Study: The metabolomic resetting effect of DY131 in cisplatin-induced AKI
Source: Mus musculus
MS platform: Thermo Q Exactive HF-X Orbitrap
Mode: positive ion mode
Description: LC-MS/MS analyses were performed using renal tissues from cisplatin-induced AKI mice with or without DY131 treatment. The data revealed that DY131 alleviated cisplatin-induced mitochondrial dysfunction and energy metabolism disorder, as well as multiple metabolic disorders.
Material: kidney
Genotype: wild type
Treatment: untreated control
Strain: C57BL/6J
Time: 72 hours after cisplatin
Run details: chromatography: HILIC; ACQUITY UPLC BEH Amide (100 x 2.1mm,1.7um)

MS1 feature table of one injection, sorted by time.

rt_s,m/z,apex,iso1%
456,364.1,1.3e5,-
456,266.0,1.2e5,-
456,213.1,2.3e4,-
456,395.2,2.2e4,-
456,197.1,1.6e4,-
456,210.2,1.5e4,-
456,294.2,1.4e4,-
457,234.1,2.4e5,-
457,361.1,2.4e5,-
457,542.1,1.3e5,-
457,219.1,9.5e4,-
457,428.0,8.5e4,-
457,524.1,6.4e4,-
457,221.1,5.9e4,-
457,317.1,4.4e4,-
457,209.2,4.0e4,-
457,408.2,2.9e4,-
457,191.1,2.8e4,-
457,312.1,2.1e4,-
457,207.2,1.8e4,-
458,167.1,3.1e4,-
458,409.2,2.8e4,-
459,182.1,2.0e5,-
459,335.1,1.2e5,22
459,99.1,6.6e4,-
459,232.1,5.5e4,-
459,200.1,4.8e4,-
460,375.1,5.2e4,-
460,842.1,4.0e4,-
460,303.2,2.7e4,-
460,81.0,2.3e4,-
460,536.2,2.3e4,-
460,295.1,1.8e4,-
460,338.1,1.5e4,-
460,231.1,1.4e4,-
461,196.0,9.5e4,-
461,253.0,5.2e4,-
461,278.1,4.7e4,-
461,163.1,2.6e4,-
462,325.0,2.4e5,-
